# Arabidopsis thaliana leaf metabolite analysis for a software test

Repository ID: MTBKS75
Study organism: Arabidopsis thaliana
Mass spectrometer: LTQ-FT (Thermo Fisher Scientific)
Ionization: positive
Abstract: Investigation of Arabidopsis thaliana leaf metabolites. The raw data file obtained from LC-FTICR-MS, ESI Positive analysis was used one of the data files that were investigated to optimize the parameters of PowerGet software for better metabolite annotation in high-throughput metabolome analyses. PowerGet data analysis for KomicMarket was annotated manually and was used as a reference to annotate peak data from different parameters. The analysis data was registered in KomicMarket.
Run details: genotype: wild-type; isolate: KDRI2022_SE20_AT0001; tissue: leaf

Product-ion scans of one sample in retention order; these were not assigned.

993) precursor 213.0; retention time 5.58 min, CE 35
mass = [166.1, 167.0, 171.5, 172.1];
rel_int = [8, 100, 7, 7];

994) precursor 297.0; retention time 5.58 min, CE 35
mass = [183.1, 187.1, 200.9, 248.2, 251.1, 252.0, 253.0, 268.8, 274.0, 281.9, 282.8, 285.7, 287.1];
rel_int = [100, 5, 26, 4, 52, 4, 12, 8, 12, 3, 3, 3, 3];

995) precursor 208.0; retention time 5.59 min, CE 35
mass = [85.2, 149.2, 152.6, 162.1, 163.1, 164.1, 167.2, 170.7, 177.2, 180.1, 185.2, 186.0, 187.2, 190.2, 196.0, 199.3, 203.1, 205.1];
rel_int = [6, 12, 7, 32, 10, 47, 100, 5, 4, 33, 32, 7, 80, 24, 70, 4, 6, 19];

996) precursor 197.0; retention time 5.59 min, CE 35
mass = [67.7, 85.2, 125.1, 137.3, 139.3, 151.0, 153.2, 154.3, 167.2, 169.1, 171.1, 173.8, 176.0, 176.8, 178.5, 179.4, 185.0, 186.0];
rel_int = [17, 13, 13, 14, 12, 100, 57, 26, 60, 79, 18, 26, 24, 40, 33, 42, 26, 56];

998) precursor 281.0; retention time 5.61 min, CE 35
mass = [239.9, 257.5];
rel_int = [100, 6];

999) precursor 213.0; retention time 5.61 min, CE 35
mass = [166.8, 171.5, 172.1, 192.2];
rel_int = [100, 3, 7, 4];

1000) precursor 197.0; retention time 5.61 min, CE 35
mass = [83.4, 84.2, 85.3, 109.4, 110.0, 151.3, 153.1, 156.2, 167.2, 169.2, 173.7, 176.7, 178.2, 179.3, 183.2, 185.5, 187.0, 197.1];
rel_int = [11, 9, 35, 11, 10, 46, 86, 28, 30, 100, 14, 20, 17, 28, 10, 60, 16, 12];

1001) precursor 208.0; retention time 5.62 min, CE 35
mass = [85.2, 95.1, 126.4, 149.2, 162.2, 163.5, 164.2, 166.4, 167.2, 180.1, 182.1, 185.1, 187.2, 190.0, 195.9, 196.7, 202.5, 205.0];
rel_int = [9, 9, 11, 19, 39, 10, 33, 32, 100, 32, 11, 46, 47, 46, 16, 9, 9, 8];

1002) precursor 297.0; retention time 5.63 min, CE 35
mass = [183.0, 199.2, 201.0, 207.3, 219.2, 233.1, 250.3, 251.2, 253.3, 255.5, 268.0, 268.9, 275.0, 278.9, 280.0, 281.4, 285.1, 291.0];
rel_int = [100, 4, 15, 6, 5, 6, 13, 56, 13, 9, 9, 17, 5, 10, 5, 9, 4, 6];

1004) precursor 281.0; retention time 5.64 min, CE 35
mass = [239.8, 257.2, 257.8];
rel_int = [100, 8, 4];

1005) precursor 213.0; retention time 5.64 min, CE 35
mass = [157.3, 166.2, 166.9, 171.8, 183.0, 190.0, 192.2, 194.9, 200.8];
rel_int = [3, 16, 100, 21, 3, 5, 5, 7, 3];

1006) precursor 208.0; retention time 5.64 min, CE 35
mass = [85.2, 94.8, 116.4, 121.3, 151.2, 162.2, 164.0, 167.1, 169.0, 180.2, 185.1, 187.2, 190.3, 192.3, 193.2, 196.2, 199.3, 203.9];
rel_int = [7, 6, 10, 8, 8, 42, 39, 100, 7, 69, 30, 71, 52, 6, 41, 27, 29, 11];

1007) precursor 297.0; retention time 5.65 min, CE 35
mass = [183.1, 200.9, 215.0, 218.9, 236.3, 237.2, 251.0, 253.1, 268.0, 268.9, 273.8, 275.8, 278.3, 282.0, 284.9, 287.2, 287.9, 292.7];
rel_int = [100, 29, 13, 11, 9, 5, 66, 9, 11, 17, 9, 11, 5, 14, 8, 8, 7, 14];

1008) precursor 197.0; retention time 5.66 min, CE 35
mass = [85.2, 98.3, 125.3, 135.3, 139.4, 143.2, 151.1, 152.1, 153.1, 155.1, 167.1, 169.1, 179.2, 180.1, 182.2, 185.0, 186.2, 197.1];
rel_int = [19, 5, 7, 5, 6, 13, 100, 5, 24, 9, 11, 32, 15, 14, 6, 21, 5, 6];

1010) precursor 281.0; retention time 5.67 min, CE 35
mass = [239.8, 255.9, 257.0];
rel_int = [100, 3, 4];

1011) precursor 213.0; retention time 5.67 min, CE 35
mass = [148.9, 154.6, 155.2, 156.8, 157.5, 167.0, 169.1, 171.9, 181.2, 183.0, 185.2, 189.9, 191.9, 195.1, 199.2, 200.2, 201.0, 204.7];
rel_int = [5, 4, 5, 5, 6, 99, 11, 100, 6, 18, 18, 6, 43, 18, 6, 11, 15, 6];

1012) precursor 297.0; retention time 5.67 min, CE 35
mass = [183.1, 200.7, 218.9, 238.9, 245.5, 250.3, 251.2, 253.1, 267.5, 268.9, 274.0, 275.0, 276.0, 278.6, 282.6, 283.7, 286.6, 291.1];
rel_int = [100, 40, 9, 13, 10, 11, 55, 25, 8, 28, 26, 8, 11, 9, 16, 9, 10, 12];

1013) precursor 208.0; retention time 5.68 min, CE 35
mass = [145.2, 149.2, 162.3, 164.0, 167.1, 175.0, 179.4, 180.5, 184.2, 185.1, 189.1, 190.1, 193.0, 193.6, 194.9, 196.3, 199.3, 201.5];
rel_int = [12, 12, 21, 42, 100, 8, 20, 22, 9, 37, 15, 29, 28, 16, 14, 22, 8, 15];

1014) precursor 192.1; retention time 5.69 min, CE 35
mass = [146.0, 151.0, 155.6, 162.0, 164.0, 169.0, 169.7, 171.3, 174.0, 176.6, 177.9, 179.2, 180.2, 182.8, 185.2, 186.8, 188.6, 189.4];
rel_int = [12, 20, 5, 19, 8, 83, 8, 100, 12, 9, 50, 6, 70, 26, 15, 9, 8, 9];

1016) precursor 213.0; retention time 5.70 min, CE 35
mass = [157.3, 159.1, 166.9, 172.1, 175.6, 183.0, 184.3, 185.1, 189.7, 190.7, 192.5, 193.3, 195.1, 197.9, 200.2, 201.0, 201.9, 206.9];
rel_int = [5, 6, 30, 100, 3, 41, 6, 9, 13, 6, 31, 7, 8, 5, 13, 28, 4, 11];

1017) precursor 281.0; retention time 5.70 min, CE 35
mass = [147.1, 155.0, 200.2, 204.0, 221.2, 235.0, 237.1, 240.0, 253.1, 254.0, 257.7, 265.1, 266.3, 267.0, 268.8, 272.0, 275.3, 276.1];
rel_int = [21, 35, 84, 13, 17, 68, 36, 100, 14, 12, 63, 23, 18, 21, 12, 37, 14, 28];

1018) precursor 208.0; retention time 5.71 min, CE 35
mass = [89.4, 140.1, 145.1, 150.4, 162.1, 164.1, 167.1, 177.0, 178.1, 181.3, 184.7, 185.4, 187.2, 190.2, 192.8, 193.7, 195.9, 202.2];
rel_int = [27, 95, 44, 19, 41, 32, 56, 23, 22, 44, 70, 22, 33, 71, 100, 21, 46, 64];

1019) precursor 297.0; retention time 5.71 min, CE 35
mass = [104.2, 183.1, 201.1, 224.0, 237.1, 239.0, 245.8, 251.0, 253.2, 260.4, 266.6, 267.3, 268.4, 269.1, 273.4, 279.1, 282.2, 297.3];
rel_int = [43, 33, 12, 9, 33, 12, 21, 29, 15, 14, 14, 15, 12, 24, 30, 9, 100, 17];

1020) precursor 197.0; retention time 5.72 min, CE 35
mass = [104.4, 113.1, 142.8, 151.2, 152.4, 156.0, 167.1, 169.0, 173.7, 174.7, 176.4, 179.2, 180.1, 182.7, 185.2, 187.4, 188.2, 193.0];
rel_int = [13, 17, 11, 32, 20, 12, 92, 33, 37, 10, 83, 37, 100, 22, 50, 27, 32, 17];

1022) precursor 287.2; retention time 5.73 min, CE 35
mass = [140.1, 142.0, 172.9, 184.0, 233.1, 241.0, 242.3, 243.1, 245.8, 252.9, 257.0, 259.0, 266.2, 269.1];
rel_int = [97, 3, 4, 17, 6, 24, 5, 11, 6, 16, 100, 17, 14, 9];

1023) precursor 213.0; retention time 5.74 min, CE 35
mass = [142.5, 157.2, 159.0, 166.7, 169.1, 172.1, 181.4, 183.0, 185.1, 188.6, 190.2, 192.2, 192.8, 195.0, 196.1, 200.9, 207.0, 209.4];
rel_int = [3, 16, 3, 9, 9, 100, 8, 54, 11, 3, 15, 7, 4, 20, 10, 13, 5, 5];

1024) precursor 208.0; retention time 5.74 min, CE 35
mass = [124.1, 140.0];
rel_int = [4, 100];

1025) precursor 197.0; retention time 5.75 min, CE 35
mass = [113.0, 114.2, 121.3, 136.2, 137.3, 139.1, 151.1, 153.3, 154.1, 155.0, 156.3, 167.1, 167.9, 169.0, 178.2, 179.2, 180.1, 196.7];
rel_int = [63, 6, 6, 10, 8, 14, 24, 28, 9, 13, 18, 95, 12, 6, 8, 26, 100, 7];

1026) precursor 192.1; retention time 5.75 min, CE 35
mass = [124.1, 140.0, 162.1];
rel_int = [17, 100, 3];

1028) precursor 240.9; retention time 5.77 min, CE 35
mass = [140.0];
rel_int = [100];

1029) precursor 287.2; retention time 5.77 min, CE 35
mass = [140.1, 171.0, 184.0, 186.1, 203.0, 213.1, 256.9, 269.0];
rel_int = [100, 9, 13, 13, 4, 10, 26, 8];

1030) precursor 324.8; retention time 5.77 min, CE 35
mass = [223.9, 240.8];
rel_int = [12, 100];

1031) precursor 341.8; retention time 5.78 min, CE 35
mass = [140.0, 240.9];
rel_int = [4, 100];

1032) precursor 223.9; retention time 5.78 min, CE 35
mass = [140.0];
rel_int = [100];

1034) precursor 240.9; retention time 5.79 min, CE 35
mass = [140.0];
rel_int = [100];

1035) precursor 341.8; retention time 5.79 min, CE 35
mass = [140.1, 240.9];
rel_int = [4, 100];

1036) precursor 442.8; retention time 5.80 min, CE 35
mass = [140.1, 240.9, 341.8];
rel_int = [5, 46, 100];

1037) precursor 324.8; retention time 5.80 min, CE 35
mass = [223.8, 241.0];
rel_int = [11, 100];

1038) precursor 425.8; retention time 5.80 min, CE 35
mass = [223.9, 240.9, 324.6, 341.7];
rel_int = [6, 17, 19, 100];

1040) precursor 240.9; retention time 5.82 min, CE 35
mass = [140.0];
rel_int = [100];

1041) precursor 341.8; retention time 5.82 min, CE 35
mass = [140.1, 240.8];
rel_int = [4, 100];

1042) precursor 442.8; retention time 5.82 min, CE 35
mass = [140.1, 240.9, 341.7];
rel_int = [5, 47, 100];

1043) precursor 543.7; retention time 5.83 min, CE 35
mass = [240.9, 341.8, 442.6];
rel_int = [18, 62, 100];

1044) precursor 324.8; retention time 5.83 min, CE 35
mass = [223.9, 240.9];
rel_int = [10, 100];

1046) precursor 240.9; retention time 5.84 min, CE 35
mass = [140.0];
rel_int = [100];

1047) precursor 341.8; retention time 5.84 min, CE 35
mass = [140.0, 240.9];
rel_int = [4, 100];

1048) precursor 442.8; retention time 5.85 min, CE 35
mass = [140.0, 240.9, 341.7];
rel_int = [5, 49, 100];

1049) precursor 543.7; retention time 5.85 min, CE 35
mass = [241.0, 341.7, 442.6];
rel_int = [20, 61, 100];

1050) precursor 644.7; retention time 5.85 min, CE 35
mass = [240.9, 341.8, 442.7, 543.5];
rel_int = [8, 15, 54, 100];

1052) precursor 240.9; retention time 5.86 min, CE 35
mass = [140.0];
rel_int = [100];

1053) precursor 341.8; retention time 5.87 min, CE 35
mass = [140.1, 241.0];
rel_int = [4, 100];

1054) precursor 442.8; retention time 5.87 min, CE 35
mass = [140.0, 240.9, 341.8];
rel_int = [5, 52, 100];

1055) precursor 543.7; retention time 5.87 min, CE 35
mass = [241.0, 341.7, 442.7];
rel_int = [19, 61, 100];

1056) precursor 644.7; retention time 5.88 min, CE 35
mass = [240.9, 341.7, 442.5, 543.5];
rel_int = [7, 16, 50, 100];

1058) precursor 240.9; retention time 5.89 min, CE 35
mass = [140.0];
rel_int = [100];

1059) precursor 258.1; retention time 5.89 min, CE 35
mass = [104.2];
rel_int = [100];

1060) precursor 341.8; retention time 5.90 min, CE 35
mass = [140.1, 240.9];
rel_int = [3, 100];

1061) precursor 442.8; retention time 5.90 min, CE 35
mass = [140.1, 240.9, 341.7];
rel_int = [5, 50, 100];

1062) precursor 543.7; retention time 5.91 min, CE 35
mass = [240.9, 341.7, 442.5];
rel_int = [21, 60, 100];

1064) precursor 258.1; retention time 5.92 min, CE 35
mass = [104.2];
rel_int = [100];

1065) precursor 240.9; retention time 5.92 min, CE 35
mass = [140.0];
rel_int = [100];

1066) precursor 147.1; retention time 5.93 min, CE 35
mass = [130.2];
rel_int = [100];

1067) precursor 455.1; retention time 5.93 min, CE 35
mass = [225.4, 253.1, 293.2, 354.3, 391.9, 394.4, 398.4, 409.1, 437.5];
rel_int = [14, 41, 100, 53, 74, 27, 24, 26, 56];

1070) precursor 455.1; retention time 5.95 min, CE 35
mass = [195.0, 261.4, 293.3, 298.4, 332.0, 338.8, 353.5, 382.3, 392.1, 408.8];
rel_int = [45, 34, 100, 24, 31, 16, 35, 25, 27, 53];

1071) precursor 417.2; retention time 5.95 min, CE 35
mass = [127.1, 163.1, 254.4, 255.1, 315.9, 324.7, 370.9, 399.2];
rel_int = [3, 21, 18, 100, 5, 13, 3, 12];

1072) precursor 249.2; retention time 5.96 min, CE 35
mass = [101.2, 114.4, 115.1, 117.2, 173.0, 175.1, 231.0];
rel_int = [6, 5, 28, 10, 100, 6, 10];

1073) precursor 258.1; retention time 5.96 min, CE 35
mass = [104.3];
rel_int = [100];

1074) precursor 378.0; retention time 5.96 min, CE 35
mass = [309.9];
rel_int = [100];

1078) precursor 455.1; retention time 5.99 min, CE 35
mass = [130.5, 185.2, 236.3, 292.1, 293.2, 336.0, 392.2, 404.0, 410.9, 419.2, 426.2];
rel_int = [14, 30, 8, 8, 100, 57, 35, 46, 12, 47, 20];

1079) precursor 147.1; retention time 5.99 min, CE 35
mass = [130.1];
rel_int = [100];

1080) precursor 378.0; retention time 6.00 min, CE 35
mass = [309.9];
rel_int = [100];

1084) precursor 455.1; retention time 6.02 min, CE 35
mass = [147.0, 241.3, 289.2, 293.1, 308.0, 327.1, 336.0, 354.2, 357.3, 361.6, 369.3, 376.5, 385.7, 395.1, 408.1, 413.3, 436.2, 437.2];
rel_int = [33, 40, 16, 100, 32, 32, 100, 53, 45, 13, 28, 20, 14, 45, 28, 13, 18, 41];

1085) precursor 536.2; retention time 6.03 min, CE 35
mass = [163.1, 254.5, 255.1, 325.0, 416.7, 435.1, 476.0];
rel_int = [18, 55, 100, 9, 47, 5, 4];

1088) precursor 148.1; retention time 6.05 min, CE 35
mass = [102.2, 130.1];
rel_int = [19, 100];
